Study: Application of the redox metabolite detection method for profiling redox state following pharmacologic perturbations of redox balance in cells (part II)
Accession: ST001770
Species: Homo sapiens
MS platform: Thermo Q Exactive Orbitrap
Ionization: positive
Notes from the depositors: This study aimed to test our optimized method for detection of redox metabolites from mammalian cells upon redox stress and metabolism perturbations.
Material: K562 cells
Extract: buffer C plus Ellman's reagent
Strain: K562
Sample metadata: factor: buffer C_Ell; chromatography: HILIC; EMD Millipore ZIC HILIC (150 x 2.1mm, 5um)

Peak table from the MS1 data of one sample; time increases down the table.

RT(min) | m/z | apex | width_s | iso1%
2.74 | 214.252 | 1.3e5 | 24 | -
2.74 | 509.184 | 1.3e5 | 11 | -
2.74 | 74.060 | 1.1e5 | 13 | -
2.78 | 296.098 | 3.0e5 | 13 | -
2.78 | 211.107 | 2.6e5 | 13 | -
2.78 | 129.138 | 1.9e5 | 39 | -
2.78 | 163.132 | 1.8e5 | 45 | -
2.78 | 217.107 | 1.5e5 | 19 | -
2.78 | 421.334 | 1.3e5 | 26 | -
2.78 | 143.154 | 1.1e5 | 24 | -
2.78 | 147.091 | 9.8e4 | 26 | -
2.78 | 203.183 | 7.0e4 | 22 | -
2.81 | 175.119 | 3.5e5 | 13 | -
2.81 | 356.278 | 2.7e5 | 56 | -
2.81 | 86.060 | 2.3e5 | 9 | -
2.81 | 332.181 | 1.3e5 | 11 | -
2.81 | 183.078 | 1.2e5 | 28 | -
2.81 | 181.108 | 1.1e5 | 9 | -
2.81 | 202.107 | 9.0e4 | 9 | -
2.81 | 179.106 | 8.8e4 | 9 | -
2.85 | 257.149 | 8.4e5 | 22 | 14
2.85 | 178.122 | 3.4e5 | 43 | -
2.85 | 130.050 | 3.0e5 | 54 | -
2.85 | 169.097 | 2.2e5 | 11 | -
2.88 | 402.176 | 3.8e5 | 22 | -
2.88 | 244.263 | 2.5e5 | 22 | -
2.88 | 190.107 | 2.1e5 | 43 | -
2.88 | 100.112 | 1.4e5 | 30 | -
2.88 | 219.174 | 1.3e5 | 39 | -
2.92 | 339.263 | 1.1e6 | 99 | -
2.92 | 431.383 | 3.5e5 | 56 | -
2.95 | 425.137 | 7.4e5 | 30 | -
2.95 | 155.081 | 6.5e5 | 15 | -
2.95 | 268.960 | 5.7e5 | 41 | -
2.95 | 180.065 | 5.6e5 | 15 | -
2.95 | 199.180 | 5.5e5 | 135 | -
2.95 | 174.055 | 5.4e5 | 11 | -
2.95 | 277.198 | 4.1e5 | 58 | -
2.95 | 212.992 | 3.3e5 | 13 | -
2.95 | 448.362 | 2.9e5 | 54 | -
2.99 | 192.069 | 4.8e5 | 15 | -
3.03 | 158.034 | 8.3e5 | 13 | -
3.03 | 120.048 | 8.0e5 | 17 | -
3.06 | 85.028 | 3.1e5 | 11 | -
3.10 | 79.029 | 7.3e5 | 6 | -
3.10 | 88.076 | 4.0e5 | 53 | -
3.10 | 190.050 | 3.7e5 | 17 | -
3.10 | 780.550 | 2.6e5 | 13 | -
3.10 | 330.165 | 2.0e5 | 9 | -
3.13 | 263.095 | 7.5e5 | 15 | -
3.13 | 252.108 | 5.7e5 | 11 | -
3.13 | 234.076 | 4.9e5 | 56 | -
3.13 | 815.633 | 4.5e5 | 45 | 57
3.13 | 179.103 | 3.4e5 | 9 | -
3.13 | 399.026 | 3.4e5 | 13 | -
3.13 | 785.586 | 3.4e5 | 17 | -
3.13 | 708.542 | 3.3e5 | 13 | -
3.13 | 170.092 | 3.2e5 | 13 | -
3.13 | 228.195 | 3.1e5 | 66 | -
3.13 | 448.362 | 2.9e5 | 43 | -
3.13 | 412.152 | 2.8e5 | 13 | -
3.13 | 151.096 | 2.7e5 | 39 | -
3.13 | 239.148 | 2.6e5 | 68 | -
3.13 | 772.582 | 2.3e5 | 17 | -
3.13 | 340.267 | 2.2e5 | 34 | -
3.13 | 131.162 | 1.8e5 | 45 | -
3.13 | 144.065 | 1.6e5 | 15 | -
3.13 | 299.099 | 1.4e5 | 13 | -
3.13 | 141.138 | 1.2e5 | 28 | -
3.17 | 321.056 | 6.3e5 | 11 | -
3.17 | 146.980 | 5.9e5 | 22 | -
3.17 | 774.597 | 4.0e5 | 47 | 42
3.17 | 718.536 | 3.9e5 | 41 | -
3.17 | 431.383 | 3.7e5 | 47 | -
3.17 | 721.591 | 3.4e5 | 47 | -
3.17 | 428.274 | 3.2e5 | 47 | -
3.17 | 774.633 | 2.9e5 | 53 | -
3.17 | 84.620 | 2.6e5 | 41 | -
3.17 | 184.180 | 2.5e5 | 47 | -
3.17 | 250.093 | 2.3e5 | 11 | -
3.17 | 842.659 | 1.9e5 | 24 | -
3.17 | 756.549 | 1.9e5 | 15 | -
3.17 | 136.062 | 1.6e5 | 36 | -
3.21 | 170.096 | 4.7e5 | 89 | -
3.21 | 745.591 | 3.9e5 | 43 | -
3.21 | 719.575 | 3.6e5 | 49 | -
3.21 | 194.084 | 2.5e5 | 58 | -
3.21 | 377.044 | 2.5e5 | 15 | -
3.21 | 836.611 | 2.2e5 | 28 | -
3.21 | 785.650 | 2.2e5 | 41 | -
3.21 | 400.120 | 2.2e5 | 13 | -
3.21 | 304.084 | 2.1e5 | 9 | -
3.21 | 161.096 | 1.9e5 | 41 | -
3.21 | 374.062 | 1.9e5 | 32 | -
3.21 | 313.142 | 1.9e5 | 55 | -
3.21 | 433.329 | 1.8e5 | 77 | -
3.21 | 144.138 | 1.7e5 | 43 | -
3.21 | 141.066 | 1.7e5 | 17 | -
3.21 | 787.662 | 1.6e5 | 17 | -
3.21 | 742.570 | 1.6e5 | 9 | -
3.21 | 835.601 | 1.6e5 | 13 | -
3.21 | 807.569 | 1.5e5 | 24 | -
3.21 | 125.036 | 1.2e5 | 13 | -
3.21 | 364.135 | 1.1e5 | 15 | -
3.21 | 610.182 | 1.1e5 | 30 | -
3.21 | 203.139 | 9.5e4 | 9 | -
3.21 | 84.731 | 8.4e4 | 9 | -
3.24 | 272.112 | 7.2e5 | 24 | 13
3.24 | 139.123 | 6.1e5 | 53 | -
3.24 | 482.904 | 6.0e5 | 17 | -
3.24 | 79.002 | 4.6e5 | 13 | -
3.24 | 269.137 | 4.5e5 | 28 | -
3.24 | 701.557 | 3.1e5 | 34 | -
3.24 | 79.030 | 2.9e5 | 9 | -
3.24 | 158.154 | 2.9e5 | 55 | -
3.24 | 167.154 | 2.9e5 | 45 | -
3.24 | 811.665 | 2.9e5 | 32 | 55
3.24 | 113.071 | 2.7e5 | 9 | -
3.24 | 331.001 | 2.7e5 | 75 | -
3.24 | 773.621 | 2.6e5 | 41 | -
3.24 | 391.283 | 2.6e5 | 60 | -
3.24 | 74.098 | 2.5e5 | 9 | -
3.24 | 704.522 | 2.5e5 | 24 | -
3.24 | 702.538 | 2.1e5 | 28 | -
3.24 | 126.066 | 2.0e5 | 11 | -
3.24 | 504.886 | 2.0e5 | 15 | -
3.24 | 372.065 | 1.9e5 | 34 | -
3.24 | 690.540 | 1.9e5 | 24 | -
3.24 | 507.976 | 1.8e5 | 26 | -
3.24 | 72.081 | 1.6e5 | 26 | -
3.24 | 176.070 | 1.4e5 | 19 | -
3.24 | 173.201 | 1.4e5 | 19 | -
3.24 | 75.093 | 1.2e5 | 28 | -
3.24 | 693.559 | 1.2e5 | 26 | -
3.24 | 129.138 | 1.2e5 | 17 | -
3.24 | 766.533 | 1.2e5 | 9 | -
3.24 | 238.227 | 1.2e5 | 21 | -
3.24 | 800.612 | 1.1e5 | 24 | -
3.24 | 794.602 | 1.1e5 | 15 | -
3.24 | 358.294 | 9.8e4 | 17 | -
3.24 | 154.086 | 8.3e4 | 11 | -
3.28 | 202.180 | 8.6e5 | 133 | 10
3.28 | 210.196 | 5.8e5 | 51 | -
3.28 | 746.567 | 5.7e5 | 49 | -
3.28 | 234.133 | 4.3e5 | 21 | -
3.28 | 178.122 | 3.3e5 | 30 | -
3.28 | 244.154 | 2.9e5 | 15 | -
3.28 | 237.195 | 2.9e5 | 34 | -
3.28 | 360.361 | 2.0e5 | 49 | -
3.28 | 770.603 | 1.8e5 | 30 | -
3.28 | 197.103 | 1.7e5 | 9 | -
3.28 | 204.123 | 1.5e5 | 17 | -
3.28 | 498.879 | 1.2e5 | 21 | -
3.28 | 766.569 | 1.2e5 | 15 | -
3.28 | 476.394 | 1.1e5 | 19 | -
3.28 | 142.122 | 7.4e4 | 13 | -
3.31 | 152.047 | 5.3e5 | 64 | -
3.31 | 183.078 | 1.4e5 | 30 | -
3.31 | 143.154 | 1.3e5 | 24 | -
3.31 | 198.127 | 1.2e5 | 28 | -
3.31 | 705.524 | 1.1e5 | 15 | -
3.31 | 90.091 | 9.7e4 | 13 | -
3.31 | 415.172 | 9.3e4 | 9 | -
3.31 | 159.117 | 8.3e4 | 11 | -
3.35 | 505.980 | 1.0e6 | 28 | 22
3.35 | 158.096 | 1.0e5 | 41 | -
3.35 | 328.011 | 9.2e4 | 21 | -
3.35 | 205.086 | 8.8e4 | 13 | -
3.35 | 387.104 | 8.2e4 | 9 | -
3.35 | 174.127 | 8.1e4 | 11 | -
3.38 | 414.168 | 3.7e5 | 24 | -
3.38 | 252.053 | 1.8e5 | 11 | -
3.38 | 147.076 | 1.8e5 | 19 | -
3.38 | 314.195 | 1.7e5 | 24 | -
3.38 | 127.039 | 1.3e5 | 15 | -
3.38 | 472.275 | 1.3e5 | 26 | -
3.38 | 172.096 | 1.2e5 | 15 | -
3.38 | 513.356 | 1.1e5 | 21 | -
3.38 | 459.415 | 9.9e4 | 11 | -
3.38 | 91.054 | 6.9e4 | 11 | -
3.42 | 79.018 | 4.7e5 | 9 | -
3.42 | 391.071 | 1.6e5 | 15 | -
3.42 | 156.065 | 1.5e5 | 39 | -
3.42 | 351.100 | 1.2e5 | 17 | -
3.42 | 461.253 | 1.2e5 | 21 | -
3.42 | 325.142 | 1.1e5 | 15 | -
3.42 | 312.227 | 9.8e4 | 24 | -
3.42 | 717.559 | 9.8e4 | 17 | -
3.46 | 472.914 | 3.2e5 | 19 | -
3.46 | 217.121 | 2.2e5 | 9 | -
3.46 | 154.061 | 2.1e5 | 13 | -
3.46 | 191.164 | 1.9e5 | 34 | -
3.46 | 153.066 | 1.8e5 | 11 | -
3.46 | 286.103 | 1.5e5 | 15 | -
3.46 | 125.071 | 1.2e5 | 13 | -
3.46 | 273.184 | 1.1e5 | 9 | -
3.46 | 111.091 | 9.8e4 | 21 | -
3.46 | 724.524 | 8.6e4 | 13 | -
3.46 | 447.346 | 7.5e4 | 9 | -
3.46 | 219.195 | 6.6e4 | 17 | -
3.49 | 375.097 | 8.3e5 | 30 | -
3.49 | 709.195 | 3.0e5 | 34 | -
3.49 | 356.278 | 2.7e5 | 94 | -
3.49 | 426.205 | 2.4e5 | 23 | -
3.49 | 167.081 | 2.2e5 | 26 | -
3.49 | 154.044 | 2.0e5 | 30 | -
3.49 | 79.040 | 1.9e5 | 19 | -
3.49 | 421.334 | 1.6e5 | 49 | -
3.49 | 119.085 | 1.5e5 | 32 | -
3.49 | 331.107 | 1.3e5 | 19 | -
3.49 | 912.843 | 1.0e5 | 9 | -
3.53 | 177.127 | 2.3e5 | 79 | -
3.53 | 339.344 | 2.1e5 | 58 | -
3.53 | 399.126 | 1.5e5 | 13 | -
3.53 | 227.175 | 1.3e5 | 41 | -
3.53 | 83.060 | 1.0e5 | 11 | -
3.53 | 488.357 | 9.4e4 | 21 | -
3.56 | 127.086 | 7.2e5 | 13 | -
3.56 | 125.090 | 3.8e5 | 53 | -
3.56 | 409.182 | 3.4e5 | 49 | -
3.56 | 748.611 | 2.9e5 | 43 | -
3.56 | 163.133 | 2.5e5 | 23 | -
3.56 | 170.072 | 2.2e5 | 15 | -
3.56 | 532.384 | 2.0e5 | 17 | -
3.56 | 159.149 | 1.9e5 | 49 | -
3.56 | 376.101 | 1.9e5 | 24 | -
3.56 | 344.181 | 1.8e5 | 19 | -
3.56 | 279.133 | 1.7e5 | 30 | -
3.56 | 245.149 | 1.7e5 | 28 | -
3.56 | 313.175 | 1.6e5 | 64 | -
3.56 | 142.086 | 1.6e5 | 11 | -
3.56 | 389.239 | 1.5e5 | 21 | -
3.56 | 123.091 | 1.5e5 | 36 | -
3.56 | 916.830 | 1.3e5 | 13 | -
3.56 | 162.076 | 1.2e5 | 19 | -
3.56 | 664.460 | 1.1e5 | 17 | -
3.56 | 815.691 | 1.1e5 | 28 | -
3.56 | 195.076 | 1.1e5 | 13 | -
3.56 | 438.377 | 9.5e4 | 21 | -
3.56 | 81.394 | 9.3e4 | 32 | -
3.56 | 179.106 | 9.2e4 | 21 | -
3.56 | 477.151 | 8.7e4 | 11 | -
3.60 | 134.060 | 8.4e5 | 13 | -
3.60 | 113.071 | 6.7e5 | 11 | -
3.60 | 900.857 | 6.5e5 | 21 | 38
3.60 | 139.050 | 4.5e5 | 17 | -
3.60 | 171.078 | 4.4e5 | 11 | -
3.60 | 411.943 | 3.8e5 | 28 | -
3.60 | 146.027 | 2.5e5 | 17 | -
3.60 | 803.040 | 2.4e5 | 15 | -
3.60 | 244.190 | 1.6e5 | 32 | -
3.60 | 910.846 | 1.6e5 | 28 | -
3.60 | 116.070 | 1.5e5 | 64 | -
3.60 | 212.212 | 1.3e5 | 36 | -
3.60 | 233.150 | 1.1e5 | 26 | -
3.60 | 118.501 | 7.3e4 | 13 | -
3.63 | 355.111 | 6.5e5 | 30 | 23
3.63 | 121.039 | 6.2e5 | 17 | -
3.63 | 151.061 | 6.2e5 | 11 | -
3.63 | 283.103 | 5.1e5 | 19 | -
3.63 | 170.089 | 4.1e5 | 9 | -
3.63 | 124.075 | 3.2e5 | 13 | -
3.63 | 689.213 | 2.8e5 | 72 | -
3.63 | 250.999 | 1.5e5 | 32 | -
3.63 | 158.117 | 1.4e5 | 26 | -
3.63 | 716.555 | 1.3e5 | 11 | -
3.63 | 480.948 | 9.5e4 | 13 | -
3.67 | 532.014 | 8.4e5 | 26 | 22
3.67 | 118.122 | 4.6e5 | 15 | -
3.67 | 229.154 | 4.2e5 | 43 | -
3.67 | 312.129 | 3.2e5 | 15 | -
3.67 | 477.999 | 2.9e5 | 15 | -
3.67 | 894.848 | 2.6e5 | 19 | -
3.67 | 114.066 | 2.4e5 | 58 | -
3.67 | 902.856 | 2.4e5 | 19 | -
3.67 | 228.232 | 2.1e5 | 36 | -
3.67 | 560.469 | 2.1e5 | 38 | -
3.67 | 171.138 | 1.7e5 | 64 | -
3.67 | 136.021 | 1.4e5 | 62 | -
3.67 | 745.556 | 1.4e5 | 17 | -
3.67 | 399.126 | 1.2e5 | 8 | -
3.67 | 896.845 | 1.1e5 | 17 | -
3.67 | 357.087 | 1.1e5 | 13 | -
3.67 | 240.101 | 8.9e4 | 9 | -
3.67 | 76.355 | 7.9e4 | 30 | -
3.70 | 150.112 | 8.5e5 | 17 | -
3.70 | 502.039 | 5.3e5 | 28 | -
3.70 | 172.115 | 3.5e5 | 72 | -
3.70 | 473.973 | 3.1e5 | 23 | -
3.70 | 79.024 | 2.8e5 | 9 | -
3.70 | 111.493 | 2.5e5 | 32 | -
3.70 | 447.940 | 2.0e5 | 19 | -
3.70 | 450.973 | 1.8e5 | 11 | -
3.70 | 97.652 | 1.7e5 | 17 | -
3.70 | 97.651 | 1.5e5 | 21 | -
3.70 | 163.075 | 1.4e5 | 17 | -
3.70 | 111.091 | 1.2e5 | 17 | -
3.70 | 209.101 | 1.2e5 | 13 | -
3.70 | 422.976 | 1.1e5 | 19 | -
3.70 | 97.102 | 9.9e4 | 11 | -
3.70 | 285.132 | 9.6e4 | 19 | -
3.70 | 100.075 | 8.8e4 | 11 | -
3.70 | 330.191 | 8.7e4 | 11 | -
3.70 | 97.100 | 8.2e4 | 8 | -
3.74 | 199.026 | 1.0e6 | 15 | 10
3.74 | 662.019 | 5.8e5 | 26 | 33
3.74 | 599.056 | 3.9e5 | 26 | 36
3.74 | 428.951 | 3.7e5 | 28 | -
3.74 | 277.198 | 3.5e5 | 68 | -
3.74 | 143.081 | 2.7e5 | 15 | -
3.74 | 523.955 | 1.8e5 | 19 | -
3.74 | 775.601 | 1.8e5 | 6 | -
3.74 | 181.016 | 1.6e5 | 15 | -
3.74 | 125.071 | 1.4e5 | 17 | -
3.74 | 219.174 | 1.4e5 | 23 | -
3.74 | 208.169 | 1.3e5 | 13 | -
3.74 | 215.138 | 1.3e5 | 45 | -
3.78 | 449.967 | 9.4e5 | 32 | -
3.78 | 79.024 | 3.4e5 | 15 | -
3.78 | 130.050 | 3.4e5 | 58 | -
3.78 | 249.184 | 3.3e5 | 96 | -
3.78 | 868.885 | 2.7e5 | 8 | -
3.78 | 122.096 | 2.6e5 | 47 | -
3.78 | 194.117 | 1.3e5 | 28 | -
3.78 | 770.603 | 1.3e5 | 13 | -
3.78 | 702.539 | 1.3e5 | 13 | -
3.78 | 131.034 | 1.2e5 | 8 | -
3.78 | 813.617 | 9.3e4 | 13 | -
3.78 | 126.055 | 6.8e4 | 11 | -
3.81 | 335.089 | 4.1e5 | 28 | -
3.81 | 91.054 | 1.2e5 | 8 | -
3.85 | 104.070 | 4.5e5 | 92 | -
3.85 | 412.935 | 3.2e5 | 25 | -
3.85 | 445.926 | 2.5e5 | 8 | -
3.85 | 132.102 | 1.2e5 | 26 | -
3.85 | 189.123 | 1.1e5 | 8 | -
3.85 | 445.900 | 1.0e5 | 8 | -
3.88 | 688.216 | 9.2e5 | 68 | -
3.88 | 138.102 | 4.0e5 | 72 | -
3.88 | 157.170 | 3.0e5 | 60 | -
3.88 | 440.267 | 2.6e5 | 34 | -
3.88 | 420.317 | 1.8e5 | 60 | -
3.88 | 157.072 | 1.6e5 | 11 | -
3.88 | 704.520 | 1.3e5 | 13 | -
3.88 | 678.504 | 1.2e5 | 13 | -
3.88 | 179.106 | 1.2e5 | 11 | -
3.88 | 83.775 | 9.5e4 | 28 | -
3.88 | 716.556 | 9.3e4 | 8 | -
3.92 | 446.003 | 8.8e5 | 17 | -
3.92 | 197.128 | 4.5e5 | 17 | -
3.92 | 841.948 | 2.6e5 | 13 | -
3.92 | 162.076 | 1.7e5 | 15 | -
3.92 | 537.164 | 7.8e4 | 11 | -
3.92 | 690.541 | 7.2e4 | 8 | -
3.95 | 213.098 | 5.1e5 | 85 | -
3.95 | 240.142 | 1.9e5 | 28 | -
3.95 | 250.999 | 1.4e5 | 15 | -
3.95 | 158.081 | 9.8e4 | 15 | -
3.95 | 312.227 | 9.7e4 | 8 | -
3.99 | 338.104 | 4.7e5 | 34 | -
3.99 | 214.090 | 3.2e5 | 87 | 24
3.99 | 227.102 | 2.6e5 | 23 | -
3.99 | 435.938 | 2.6e5 | 30 | -
3.99 | 172.060 | 2.1e5 | 21 | -
3.99 | 268.103 | 1.1e5 | 15 | -
3.99 | 251.185 | 9.4e4 | 11 | -
4.02 | 436.932 | 2.2e5 | 21 | -
4.02 | 257.112 | 2.0e5 | 11 | -
4.02 | 462.144 | 1.2e5 | 25 | -
4.02 | 161.096 | 1.1e5 | 13 | -
4.02 | 86.060 | 1.1e5 | 8 | -
4.02 | 125.036 | 9.8e4 | 13 | -
4.06 | 251.077 | 6.2e5 | 15 | -
4.06 | 137.045 | 5.9e5 | 17 | -
4.06 | 80.020 | 1.6e5 | 15 | -
4.06 | 91.054 | 1.4e5 | 11 | -
4.06 | 252.996 | 7.8e4 | 11 | -
4.09 | 421.959 | 2.3e5 | 21 | -
4.09 | 260.149 | 9.6e4 | 19 | -
4.13 | 112.050 | 3.0e5 | 13 | -
4.13 | 258.108 | 1.8e5 | 17 | -
4.13 | 90.547 | 1.7e5 | 47 | -
4.13 | 412.859 | 1.5e5 | 17 | -
4.13 | 90.546 | 1.3e5 | 21 | -
4.13 | 215.139 | 1.1e5 | 11 | -
4.16 | 491.981 | 3.5e5 | 45 | -
4.16 | 158.117 | 2.3e5 | 15 | -
4.16 | 512.140 | 1.4e5 | 11 | -
4.16 | 421.332 | 1.3e5 | 11 | -
4.16 | 183.078 | 9.7e4 | 13 | -
4.16 | 103.751 | 6.9e4 | 8 | -
4.20 | 336.022 | 1.0e6 | 49 | -
4.20 | 313.142 | 1.6e5 | 11 | -
4.20 | 91.771 | 9.2e4 | 21 | -
4.24 | 228.232 | 1.9e5 | 30 | -
4.24 | 745.589 | 1.6e5 | 8 | -
4.27 | 444.030 | 7.2e5 | 45 | -
4.27 | 215.102 | 3.5e5 | 8 | -
4.27 | 536.165 | 2.0e5 | 68 | -
4.27 | 90.055 | 1.7e5 | 11 | -
